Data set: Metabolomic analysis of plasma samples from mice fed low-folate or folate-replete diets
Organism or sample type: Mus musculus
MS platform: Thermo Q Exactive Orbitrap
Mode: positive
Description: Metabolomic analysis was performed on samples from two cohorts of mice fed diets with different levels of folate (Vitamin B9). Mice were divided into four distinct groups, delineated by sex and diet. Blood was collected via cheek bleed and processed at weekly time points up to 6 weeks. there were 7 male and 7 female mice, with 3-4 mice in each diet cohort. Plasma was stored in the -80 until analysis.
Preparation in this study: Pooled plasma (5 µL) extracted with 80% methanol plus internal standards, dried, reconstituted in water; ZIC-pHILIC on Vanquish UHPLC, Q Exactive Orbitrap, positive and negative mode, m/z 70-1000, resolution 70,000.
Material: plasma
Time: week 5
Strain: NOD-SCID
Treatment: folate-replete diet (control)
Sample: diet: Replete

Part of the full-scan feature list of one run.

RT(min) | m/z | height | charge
3.33 | 172.170 | 6.4e4 | -
3.35 | 135.106 | 2.4e5 | -
3.35 | 242.223 | 1.8e5 | -
3.35 | 168.102 | 8.1e4 | -
3.35 | 167.034 | 7.9e4 | -
3.35 | 98.060 | 7.5e4 | -
3.35 | 145.061 | 7.0e4 | -
3.35 | 169.122 | 5.9e4 | -
3.35 | 153.128 | 5.7e4 | -
3.35 | 923.787 | 5.4e4 | -
3.37 | 84.508 | 1.6e5 | -
3.37 | 253.128 | 1.1e5 | -
3.37 | 185.077 | 6.2e4 | -
3.39 | 149.071 | 1.1e5 | -
3.39 | 235.169 | 5.9e4 | -
3.39 | 111.117 | 5.5e4 | -
3.41 | 114.128 | 9.5e4 | -
3.41 | 877.723 | 5.5e4 | -
3.43 | 167.082 | 1.9e5 | -
3.43 | 125.082 | 1.9e5 | -
3.43 | 140.082 | 1.8e5 | -
3.43 | 252.049 | 7.1e4 | -
3.43 | 133.101 | 7.0e4 | -
3.43 | 275.164 | 6.9e4 | -
3.43 | 204.066 | 6.5e4 | -
3.43 | 181.122 | 5.2e4 | -
3.45 | 135.097 | 2.4e5 | -
3.45 | 271.319 | 1.2e5 | -
3.45 | 159.113 | 7.5e4 | -
3.45 | 190.071 | 6.3e4 | -
3.45 | 155.082 | 5.5e4 | -
3.47 | 156.063 | 1.8e5 | -
3.47 | 263.103 | 1.7e5 | -
3.47 | 209.129 | 7.5e4 | -
3.47 | 257.165 | 7.3e4 | -
3.47 | 166.117 | 7.3e4 | -
3.47 | 168.113 | 6.5e4 | -
3.47 | 169.134 | 6.4e4 | -
3.49 | 160.133 | 1.7e5 | -
3.49 | 233.113 | 1.1e5 | -
3.49 | 282.191 | 9.2e4 | -
3.49 | 84.620 | 7.0e4 | -
3.51 | 185.092 | 3.3e5 | -
3.51 | 195.077 | 1.9e5 | -
3.51 | 135.109 | 1.6e5 | -
3.51 | 208.108 | 1.1e5 | -
3.51 | 796.583 | 7.5e4 | -
3.51 | 285.084 | 7.3e4 | -
3.53 | 154.061 | 5.8e5 | -
3.53 | 850.781 | 1.3e5 | 1
3.53 | 336.180 | 8.0e4 | -
3.53 | 801.682 | 7.1e4 | -
3.55 | 233.092 | 3.1e5 | -
3.55 | 127.039 | 2.5e5 | -
3.55 | 182.085 | 9.1e4 | -
3.55 | 148.087 | 8.5e4 | -
3.55 | 89.618 | 6.9e4 | -
3.55 | 240.123 | 6.2e4 | -
3.57 | 112.051 | 2.3e5 | -
3.57 | 210.112 | 8.3e4 | -
3.57 | 113.090 | 6.5e4 | -
3.57 | 406.222 | 5.3e4 | -
3.59 | 286.103 | 2.3e5 | -
3.59 | 84.508 | 1.5e5 | -
3.59 | 86.951 | 9.5e4 | -
3.59 | 96.064 | 6.7e4 | -
3.59 | 172.170 | 6.3e4 | -
3.59 | 113.035 | 6.3e4 | -
3.59 | 169.086 | 5.9e4 | -
3.61 | 872.768 | 3.8e5 | -
3.61 | 370.354 | 3.3e5 | -
3.61 | 85.076 | 3.0e5 | -
3.61 | 142.086 | 2.4e5 | -
3.61 | 135.107 | 2.2e5 | -
3.61 | 135.060 | 1.6e5 | -
3.61 | 691.620 | 1.2e5 | -
3.61 | 245.150 | 9.6e4 | -
3.61 | 211.144 | 9.0e4 | -
3.61 | 181.134 | 8.4e4 | -
3.61 | 847.755 | 8.2e4 | -
3.61 | 400.887 | 7.7e4 | -
3.61 | 86.096 | 6.2e4 | -
3.63 | 898.784 | 3.4e5 | -
3.63 | 204.123 | 2.8e5 | -
3.63 | 120.044 | 1.1e5 | -
3.63 | 151.123 | 6.2e4 | -
3.63 | 308.085 | 5.6e4 | -
3.65 | 242.284 | 1.5e5 | -
3.65 | 205.118 | 1.1e5 | -
3.65 | 151.060 | 9.6e4 | -
3.65 | 177.055 | 6.9e4 | -
3.65 | 144.928 | 6.0e4 | -
3.67 | 121.040 | 2.7e5 | -
3.67 | 229.155 | 2.1e5 | -
3.67 | 137.082 | 9.4e4 | -
3.67 | 319.166 | 8.4e4 | -
3.67 | 138.055 | 7.8e4 | -
3.67 | 155.082 | 7.1e4 | -
3.67 | 119.090 | 7.1e4 | -
3.67 | 252.049 | 7.0e4 | -
